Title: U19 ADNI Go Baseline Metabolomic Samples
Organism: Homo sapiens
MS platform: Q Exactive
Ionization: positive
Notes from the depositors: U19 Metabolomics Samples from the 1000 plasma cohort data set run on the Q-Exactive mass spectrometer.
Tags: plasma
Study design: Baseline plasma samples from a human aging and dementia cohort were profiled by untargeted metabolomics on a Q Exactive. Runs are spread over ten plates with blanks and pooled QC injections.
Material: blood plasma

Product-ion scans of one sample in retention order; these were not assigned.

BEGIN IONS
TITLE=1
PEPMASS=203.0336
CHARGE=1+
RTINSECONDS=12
84.081 2
84.960 44
90.977 100
92.962 3
102.971 6
116.002 2
116.997 2
133.975 4
134.012 3
135.969 2
141.102 2
143.997 19
144.992 4
157.065 3
162.007 34
163.002 9
180.018 3
END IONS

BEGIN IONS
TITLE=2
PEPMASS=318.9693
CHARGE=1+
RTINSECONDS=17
80.948 85
82.945 20
135.003 17
138.906 16
140.903 8
191.040 5
203.052 100
204.056 4
END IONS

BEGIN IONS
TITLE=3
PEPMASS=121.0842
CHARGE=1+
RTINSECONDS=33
56.966 15
61.040 100
70.013 29
74.061 8
74.963 7
78.998 10
79.018 66
79.055 9
84.960 14
88.024 44
91.055 7
93.070 19
97.008 26
100.025 12
102.014 10
103.054 55
105.071 7
121.084 44
END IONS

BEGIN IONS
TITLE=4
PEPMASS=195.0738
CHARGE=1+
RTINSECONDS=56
58.066 5
80.948 6
83.930 10
85.946 6
102.949 6
103.956 4
113.964 6
119.951 10
121.028 100
125.964 11
126.972 12
128.951 6
131.951 18
135.044 13
149.961 23
152.068 10
154.967 5
172.977 18
END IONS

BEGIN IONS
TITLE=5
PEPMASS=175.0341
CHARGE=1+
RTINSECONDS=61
55.935 15
78.998 9
88.969 14
97.008 15
106.992 74
107.951 10
125.003 100
125.961 12
128.951 69
130.065 9
135.945 30
146.961 33
148.018 12
153.956 15
158.003 42
158.060 9
158.961 8
175.034 27
END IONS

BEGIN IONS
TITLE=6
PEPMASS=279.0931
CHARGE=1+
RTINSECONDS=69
56.959 2
75.067 2
80.948 18
82.945 7
84.960 2
90.977 5
94.067 2
120.081 12
127.146 2
149.023 6
155.955 2
164.920 10
166.086 11
198.989 2
200.070 3
219.057 18
235.108 6
279.093 100
END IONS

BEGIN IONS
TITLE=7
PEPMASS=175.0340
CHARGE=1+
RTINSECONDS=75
55.935 16
78.998 7
88.969 11
92.901 5
97.008 19
106.992 66
107.951 6
125.003 100
125.961 12
128.951 72
135.945 24
146.060 6
146.961 32
151.937 10
153.956 11
158.003 35
158.961 6
175.034 25
END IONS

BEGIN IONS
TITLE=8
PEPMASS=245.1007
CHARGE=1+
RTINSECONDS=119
53.894 4
73.921 4
78.072 5
83.022 21
85.029 16
91.887 16
96.913 5
123.054 5
124.087 81
146.889 5
185.068 51
198.256 7
245.100 100
END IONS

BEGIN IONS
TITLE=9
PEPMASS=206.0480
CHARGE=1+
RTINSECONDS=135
76.045 6
84.960 100
102.970 19
116.053 12
125.986 12
143.997 48
184.969 15
188.070 9
END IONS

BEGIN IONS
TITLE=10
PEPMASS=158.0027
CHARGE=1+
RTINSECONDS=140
55.935 36
72.081 6
72.938 13
78.998 15
88.969 11
90.948 17
90.977 14
97.008 49
106.992 91
107.951 11
113.964 53
125.003 100
125.961 10
128.951 52
131.974 20
135.945 27
146.961 15
153.956 6
END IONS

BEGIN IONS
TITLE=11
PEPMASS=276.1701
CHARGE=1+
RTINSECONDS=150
76.943 6
80.948 13
90.977 32
121.164 7
172.921 7
216.138 100
217.141 26
219.235 10
276.171 8
END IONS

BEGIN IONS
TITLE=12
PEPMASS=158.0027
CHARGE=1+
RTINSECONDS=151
55.935 36
72.081 7
72.938 10
78.998 17
88.969 11
90.948 13
90.977 18
95.086 13
97.008 43
106.992 91
107.951 11
113.964 43
125.003 100
128.951 53
131.974 19
135.945 26
146.961 15
153.956 8
END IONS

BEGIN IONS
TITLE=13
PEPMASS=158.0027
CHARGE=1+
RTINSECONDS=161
55.935 31
72.081 8
72.938 10
78.998 17
88.969 7
90.948 15
90.977 25
97.008 52
106.992 83
107.951 9
113.964 45
125.002 100
125.961 6
128.951 46
131.974 16
135.945 24
146.961 19
153.956 7
END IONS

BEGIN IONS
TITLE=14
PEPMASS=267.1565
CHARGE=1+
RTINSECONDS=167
54.929 3
64.891 3
80.948 20
82.945 4
95.931 4
106.063 3
118.041 3
124.970 3
147.912 3
216.169 3
218.949 3
260.164 4
267.156 100
END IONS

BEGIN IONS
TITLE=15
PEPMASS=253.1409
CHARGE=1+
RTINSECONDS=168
55.964 3
56.035 2
56.052 2
59.977 2
60.975 3
63.058 3
63.913 3
64.998 3
80.948 10
82.945 3
90.977 3
91.887 5
128.953 8
129.141 3
134.831 3
167.006 3
193.120 3
253.141 100
END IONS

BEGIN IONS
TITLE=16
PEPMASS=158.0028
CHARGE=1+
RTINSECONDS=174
55.935 26
72.081 10
72.938 9
78.998 20
88.969 7
90.948 10
90.977 36
97.008 52
106.992 98
107.951 10
113.964 41
125.003 100
125.961 6
128.951 44
131.974 17
135.945 19
146.961 13
153.956 6
END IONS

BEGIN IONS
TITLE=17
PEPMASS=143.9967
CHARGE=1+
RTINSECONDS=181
58.066 3
62.930 3
72.081 17
84.960 80
85.077 4
97.008 6
98.097 4
100.112 100
101.116 3
102.013 5
102.971 16
103.956 6
114.115 48
115.119 4
120.024 20
120.981 8
121.966 22
122.019 11
END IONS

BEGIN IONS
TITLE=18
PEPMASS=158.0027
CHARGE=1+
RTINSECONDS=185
55.935 23
59.050 14
72.081 10
72.938 11
78.998 19
88.969 7
90.948 8
90.977 36
97.008 45
98.097 9
106.992 89
107.951 10
113.964 38
125.003 100
128.951 29
131.974 20
135.945 15
146.961 11
END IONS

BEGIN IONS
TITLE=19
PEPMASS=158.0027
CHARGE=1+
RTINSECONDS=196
55.935 19
72.081 12
72.938 8
78.998 20
90.948 9
90.977 46
97.008 46
98.097 7
106.992 78
107.951 6
113.964 26
125.003 100
125.961 4
128.951 28
131.974 14
135.945 15
146.961 10
153.956 4
END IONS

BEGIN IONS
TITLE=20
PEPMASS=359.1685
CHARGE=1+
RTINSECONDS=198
53.893 6
70.063 7
74.097 9
80.948 13
89.030 7
90.977 16
96.922 10
102.092 13
121.144 9
163.075 16
164.921 16
192.160 7
249.280 8
256.131 15
299.136 100
300.140 29
359.169 72
END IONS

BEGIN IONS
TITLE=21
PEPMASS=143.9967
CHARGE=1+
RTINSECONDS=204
58.066 6
72.081 17
84.960 56
85.077 3
86.097 2
97.008 4
98.060 3
98.097 5
100.112 100
101.116 4
102.971 10
103.956 9
114.115 41
115.119 3
120.024 15
120.981 6
121.966 26
122.019 6
END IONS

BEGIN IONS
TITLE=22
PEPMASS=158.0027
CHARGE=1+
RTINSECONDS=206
55.935 18
72.081 16
72.938 11
78.998 12
88.969 5
90.948 10
90.977 50
97.008 49
98.097 11
106.992 95
107.951 6
113.964 26
125.003 100
128.951 36
130.008 6
131.974 16
135.945 16
146.961 9
END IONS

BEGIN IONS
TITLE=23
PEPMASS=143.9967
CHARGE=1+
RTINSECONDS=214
58.066 3
62.930 4
72.081 15
84.960 58
85.076 4
97.008 4
98.061 2
98.097 4
100.112 100
101.116 4
102.013 3
102.971 8
103.956 9
114.115 37
120.024 15
120.981 3
121.966 30
122.019 9
END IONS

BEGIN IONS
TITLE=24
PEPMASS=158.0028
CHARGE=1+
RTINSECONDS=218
55.935 22
70.066 7
72.081 16
72.938 10
78.998 18
88.969 9
90.977 86
97.008 51
98.097 12
106.992 94
107.951 9
113.964 37
125.003 100
128.951 37
130.008 6
131.974 15
135.945 14
146.961 17
END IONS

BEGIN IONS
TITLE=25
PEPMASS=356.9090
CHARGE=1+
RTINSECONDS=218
80.948 13
90.977 100
168.864 5
201.195 6
220.934 64
276.867 5
283.066 5
288.922 24
329.884 6
END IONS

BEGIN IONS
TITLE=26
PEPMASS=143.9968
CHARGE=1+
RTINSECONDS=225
58.066 4
62.930 5
72.081 15
84.960 45
86.097 3
97.008 4
98.060 4
98.097 3
100.112 100
101.116 3
102.971 8
103.956 7
114.115 25
115.119 3
120.024 14
120.981 3
121.966 30
122.019 5
END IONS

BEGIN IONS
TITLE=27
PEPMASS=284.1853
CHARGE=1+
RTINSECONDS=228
59.046 4
80.948 100
90.977 27
112.892 4
112.919 4
163.075 11
216.922 9
END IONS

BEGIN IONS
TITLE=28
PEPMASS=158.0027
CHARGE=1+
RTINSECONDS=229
55.935 16
70.066 5
72.081 20
72.938 6
78.998 17
90.948 6
90.977 84
97.008 42
98.097 15
106.992 86
107.951 5
113.964 29
125.003 100
128.951 27
131.974 12
135.945 13
141.959 4
146.961 9
END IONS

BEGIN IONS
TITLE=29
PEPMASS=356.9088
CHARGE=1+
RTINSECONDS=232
61.893 5
81.071 5
82.946 8
89.060 5
90.977 100
91.981 6
96.922 6
103.040 6
163.101 6
220.934 53
288.922 24
294.115 6
END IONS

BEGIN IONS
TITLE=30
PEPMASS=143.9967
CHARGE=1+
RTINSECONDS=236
56.966 3
58.066 3
62.930 6
72.081 16
79.018 8
84.960 41
88.024 4
97.008 3
98.097 3
100.112 100
101.116 3
102.971 8
103.956 11
114.115 27
120.024 11
120.981 4
121.966 42
122.019 7
END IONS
